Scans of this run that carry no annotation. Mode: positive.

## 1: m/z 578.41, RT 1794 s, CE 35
{mz:578.03 intensity:1000}

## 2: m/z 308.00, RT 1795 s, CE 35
{mz:172.91 intensity:74 | mz:201.05 intensity:66 | mz:234.83 intensity:141 | mz:248.76 intensity:81 | mz:266.77 intensity:453 | mz:280.19 intensity:439 | mz:289.70 intensity:666 | mz:290.75 intensity:1000}

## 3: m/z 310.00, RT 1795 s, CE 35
{mz:268.89 intensity:157 | mz:273.91 intensity:465 | mz:282.72 intensity:146 | mz:292.74 intensity:1000}

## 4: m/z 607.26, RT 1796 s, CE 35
{mz:606.91 intensity:1000}

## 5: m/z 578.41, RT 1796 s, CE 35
{mz:578.01 intensity:1000}

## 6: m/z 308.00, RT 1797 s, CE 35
{mz:254.73 intensity:132 | mz:270.84 intensity:407 | mz:271.98 intensity:332 | mz:279.71 intensity:1000 | mz:281.87 intensity:280 | mz:284.69 intensity:323 | mz:293.87 intensity:273}

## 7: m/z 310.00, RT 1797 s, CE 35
{mz:238.94 intensity:52 | mz:249.76 intensity:109 | mz:265.11 intensity:31 | mz:268.72 intensity:227 | mz:281.83 intensity:570 | mz:291.69 intensity:1000 | mz:292.69 intensity:280 | mz:300.32 intensity:34 | mz:307.77 intensity:97}

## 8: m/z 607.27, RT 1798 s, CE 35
{mz:606.90 intensity:1000}

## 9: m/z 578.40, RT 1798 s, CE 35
{mz:578.09 intensity:1000}

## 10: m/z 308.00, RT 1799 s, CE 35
{mz:166.87 intensity:49 | mz:200.87 intensity:107 | mz:203.88 intensity:78 | mz:247.84 intensity:103 | mz:248.75 intensity:138 | mz:265.70 intensity:209 | mz:271.83 intensity:420 | mz:286.96 intensity:86 | mz:289.82 intensity:1000 | mz:290.90 intensity:302 | mz:295.69 intensity:49}

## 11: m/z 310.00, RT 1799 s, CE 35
{mz:172.83 intensity:366 | mz:181.89 intensity:112 | mz:226.78 intensity:193 | mz:249.86 intensity:125 | mz:251.86 intensity:180 | mz:255.89 intensity:168 | mz:264.80 intensity:57 | mz:274.78 intensity:481 | mz:281.73 intensity:1000}

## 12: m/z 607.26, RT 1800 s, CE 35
{mz:606.91 intensity:1000}

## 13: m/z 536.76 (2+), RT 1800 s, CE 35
{mz:536.50 intensity:1000 | mz:1034.10 intensity:42 | mz:1035.16 intensity:21 | mz:1036.20 intensity:23}

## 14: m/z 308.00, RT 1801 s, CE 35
{mz:271.96 intensity:99 | mz:289.76 intensity:1000 | mz:290.88 intensity:210}

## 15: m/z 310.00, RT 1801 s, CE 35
{mz:223.94 intensity:191 | mz:251.86 intensity:92 | mz:263.72 intensity:233 | mz:266.08 intensity:63 | mz:268.75 intensity:219 | mz:273.92 intensity:79 | mz:274.82 intensity:234 | mz:281.75 intensity:102 | mz:291.71 intensity:1000 | mz:292.68 intensity:615}

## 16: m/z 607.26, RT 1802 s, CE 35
{mz:606.90 intensity:1000}

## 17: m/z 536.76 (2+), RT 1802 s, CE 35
{mz:536.38 intensity:1000 | mz:537.07 intensity:427 | mz:538.26 intensity:16 | mz:1016.18 intensity:9 | mz:1017.10 intensity:5 | mz:1034.20 intensity:43 | mz:1035.16 intensity:36 | mz:1036.14 intensity:23}

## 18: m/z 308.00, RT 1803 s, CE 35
{mz:205.93 intensity:152 | mz:266.72 intensity:1000 | mz:280.30 intensity:734 | mz:284.82 intensity:246 | mz:286.87 intensity:959}

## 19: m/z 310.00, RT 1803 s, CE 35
{mz:212.02 intensity:107 | mz:239.76 intensity:56 | mz:246.93 intensity:70 | mz:252.10 intensity:79 | mz:269.20 intensity:222 | mz:291.83 intensity:571 | mz:292.72 intensity:1000 | mz:294.88 intensity:392 | mz:300.69 intensity:111 | mz:303.70 intensity:337}

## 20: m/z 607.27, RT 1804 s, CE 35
{mz:606.89 intensity:1000}

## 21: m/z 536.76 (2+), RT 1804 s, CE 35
{mz:518.38 intensity:6 | mz:536.37 intensity:1000 | mz:537.02 intensity:487 | mz:538.82 intensity:7 | mz:539.72 intensity:7 | mz:1016.21 intensity:8 | mz:1017.27 intensity:7 | mz:1034.11 intensity:50 | mz:1035.13 intensity:29 | mz:1036.20 intensity:37}

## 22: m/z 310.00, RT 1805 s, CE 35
{mz:138.90 intensity:58 | mz:225.81 intensity:91 | mz:232.05 intensity:31 | mz:245.78 intensity:58 | mz:251.76 intensity:26 | mz:263.24 intensity:68 | mz:274.79 intensity:70 | mz:281.78 intensity:56 | mz:291.74 intensity:1000 | mz:292.76 intensity:267 | mz:300.82 intensity:73}

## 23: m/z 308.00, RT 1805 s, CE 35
{mz:180.96 intensity:38 | mz:248.78 intensity:116 | mz:254.95 intensity:24 | mz:270.77 intensity:67 | mz:272.03 intensity:113 | mz:272.83 intensity:43 | mz:279.79 intensity:234 | mz:287.70 intensity:91 | mz:289.88 intensity:1000 | mz:290.78 intensity:351 | mz:293.82 intensity:207}

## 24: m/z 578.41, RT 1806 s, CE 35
{mz:549.06 intensity:5 | mz:560.16 intensity:6 | mz:578.03 intensity:1000}

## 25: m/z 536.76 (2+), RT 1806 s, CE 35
{mz:536.50 intensity:1000 | mz:538.28 intensity:7 | mz:539.34 intensity:7 | mz:1016.19 intensity:7 | mz:1034.13 intensity:39 | mz:1035.19 intensity:19 | mz:1036.14 intensity:24}

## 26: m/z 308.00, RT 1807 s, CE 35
{mz:219.93 intensity:550 | mz:279.93 intensity:154 | mz:290.70 intensity:1000}

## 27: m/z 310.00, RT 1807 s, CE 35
{mz:196.81 intensity:49 | mz:245.72 intensity:37 | mz:265.04 intensity:102 | mz:267.72 intensity:220 | mz:274.27 intensity:126 | mz:274.89 intensity:45 | mz:289.98 intensity:28 | mz:291.73 intensity:1000}

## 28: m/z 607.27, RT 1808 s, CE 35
{mz:606.91 intensity:1000}

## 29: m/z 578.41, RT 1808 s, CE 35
{mz:578.06 intensity:1000}

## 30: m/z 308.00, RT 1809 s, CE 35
{mz:170.86 intensity:73 | mz:256.06 intensity:81 | mz:262.98 intensity:43 | mz:266.83 intensity:156 | mz:272.12 intensity:381 | mz:272.74 intensity:340 | mz:284.35 intensity:80 | mz:287.14 intensity:289 | mz:290.74 intensity:1000}

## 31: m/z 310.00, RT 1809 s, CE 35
{mz:263.75 intensity:138 | mz:265.84 intensity:95 | mz:268.73 intensity:302 | mz:274.85 intensity:169 | mz:279.92 intensity:277 | mz:291.74 intensity:1000 | mz:292.87 intensity:505}

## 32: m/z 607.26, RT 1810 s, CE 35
{mz:606.89 intensity:1000}

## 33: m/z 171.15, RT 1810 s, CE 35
{mz:170.63 intensity:1000 | mz:171.61 intensity:39}

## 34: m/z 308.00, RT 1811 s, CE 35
{mz:156.84 intensity:191 | mz:206.81 intensity:84 | mz:245.10 intensity:175 | mz:262.01 intensity:174 | mz:262.84 intensity:80 | mz:270.27 intensity:95 | mz:279.76 intensity:104 | mz:280.75 intensity:50 | mz:289.85 intensity:851 | mz:290.74 intensity:1000 | mz:299.94 intensity:88}

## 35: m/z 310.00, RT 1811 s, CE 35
{mz:250.91 intensity:1 | mz:281.92 intensity:1 | mz:291.77 intensity:1 | mz:309.60 intensity:1000}

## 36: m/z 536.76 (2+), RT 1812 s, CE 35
{mz:536.47 intensity:1000 | mz:1016.18 intensity:9 | mz:1034.12 intensity:37 | mz:1035.13 intensity:20 | mz:1036.07 intensity:17}

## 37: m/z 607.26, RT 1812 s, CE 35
{mz:606.88 intensity:1000}

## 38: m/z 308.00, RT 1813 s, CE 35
{mz:234.86 intensity:32 | mz:271.15 intensity:35 | mz:281.73 intensity:38 | mz:287.74 intensity:151 | mz:289.87 intensity:1000 | mz:291.23 intensity:275}

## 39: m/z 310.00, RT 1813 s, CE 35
{mz:207.75 intensity:276 | mz:219.18 intensity:462 | mz:250.84 intensity:186 | mz:265.88 intensity:316 | mz:269.05 intensity:872 | mz:274.05 intensity:186 | mz:281.75 intensity:348 | mz:291.10 intensity:728 | mz:291.76 intensity:1000 | mz:294.78 intensity:119}

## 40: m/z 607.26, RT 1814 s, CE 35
{mz:606.89 intensity:1000}

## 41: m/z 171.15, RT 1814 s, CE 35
{mz:170.64 intensity:1000 | mz:171.57 intensity:38}

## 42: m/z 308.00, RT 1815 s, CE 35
{mz:144.82 intensity:68 | mz:180.78 intensity:37 | mz:233.83 intensity:81 | mz:266.80 intensity:142 | mz:272.77 intensity:46 | mz:279.92 intensity:227 | mz:282.23 intensity:249 | mz:289.20 intensity:262 | mz:289.84 intensity:1000 | mz:291.18 intensity:64}

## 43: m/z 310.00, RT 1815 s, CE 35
{mz:102.09 intensity:55 | mz:205.79 intensity:89 | mz:237.27 intensity:53 | mz:268.79 intensity:98 | mz:274.74 intensity:80 | mz:281.77 intensity:171 | mz:285.75 intensity:64 | mz:289.79 intensity:88 | mz:291.70 intensity:1000 | mz:292.75 intensity:347}

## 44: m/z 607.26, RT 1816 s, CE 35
{mz:606.91 intensity:1000}

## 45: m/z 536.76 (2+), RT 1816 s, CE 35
{mz:518.44 intensity:10 | mz:536.99 intensity:1000 | mz:539.03 intensity:12 | mz:1016.16 intensity:14 | mz:1017.27 intensity:13 | mz:1034.03 intensity:94 | mz:1035.16 intensity:71 | mz:1036.27 intensity:57}

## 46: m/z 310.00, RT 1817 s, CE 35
{mz:107.10 intensity:237 | mz:249.72 intensity:184 | mz:275.14 intensity:416 | mz:283.12 intensity:1000 | mz:286.97 intensity:202 | mz:306.82 intensity:689}

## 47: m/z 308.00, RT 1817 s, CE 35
{mz:186.84 intensity:228 | mz:233.90 intensity:325 | mz:249.88 intensity:1000 | mz:265.77 intensity:542 | mz:287.76 intensity:420}

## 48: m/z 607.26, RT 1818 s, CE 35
{mz:606.90 intensity:1000}

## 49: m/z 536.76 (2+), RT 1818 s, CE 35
{mz:536.52 intensity:1000 | mz:538.70 intensity:9 | mz:1016.04 intensity:9 | mz:1017.15 intensity:6 | mz:1034.22 intensity:44 | mz:1035.45 intensity:19 | mz:1036.32 intensity:13}

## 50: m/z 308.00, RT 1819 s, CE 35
{mz:208.88 intensity:292 | mz:234.06 intensity:124 | mz:289.75 intensity:1000 | mz:298.81 intensity:162 | mz:302.75 intensity:381}

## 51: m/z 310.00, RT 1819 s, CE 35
{mz:180.94 intensity:54 | mz:233.92 intensity:162 | mz:246.76 intensity:90 | mz:269.84 intensity:218 | mz:282.82 intensity:203 | mz:291.77 intensity:1000}

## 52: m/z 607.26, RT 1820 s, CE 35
{mz:606.85 intensity:1000}

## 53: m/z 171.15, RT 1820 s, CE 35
{mz:170.61 intensity:1000}

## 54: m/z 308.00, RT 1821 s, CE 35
{mz:195.82 intensity:158 | mz:272.87 intensity:121 | mz:280.91 intensity:215 | mz:290.05 intensity:930 | mz:290.79 intensity:1000}

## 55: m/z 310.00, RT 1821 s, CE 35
{mz:201.89 intensity:179 | mz:250.80 intensity:142 | mz:263.77 intensity:446 | mz:268.76 intensity:311 | mz:282.89 intensity:176 | mz:283.69 intensity:86 | mz:289.70 intensity:198 | mz:291.26 intensity:537 | mz:292.05 intensity:1000 | mz:292.69 intensity:296}

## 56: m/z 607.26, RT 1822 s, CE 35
{mz:606.86 intensity:1000}

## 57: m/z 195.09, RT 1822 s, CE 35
{mz:194.61 intensity:1000}

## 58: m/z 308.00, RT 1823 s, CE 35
{mz:206.89 intensity:140 | mz:217.86 intensity:134 | mz:280.23 intensity:156 | mz:289.02 intensity:466 | mz:289.87 intensity:1000 | mz:295.30 intensity:696}

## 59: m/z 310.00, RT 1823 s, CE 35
{mz:228.96 intensity:66 | mz:251.72 intensity:82 | mz:263.96 intensity:89 | mz:264.78 intensity:76 | mz:291.73 intensity:1000 | mz:294.82 intensity:206}

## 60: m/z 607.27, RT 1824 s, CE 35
{mz:606.90 intensity:1000}

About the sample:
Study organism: Solanum lycopersicum
Instrument: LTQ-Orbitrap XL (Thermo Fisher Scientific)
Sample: dev stage: stage 1 fruit; cultivar: Micro-Tom; organism: Solanum lycopersicum
Project: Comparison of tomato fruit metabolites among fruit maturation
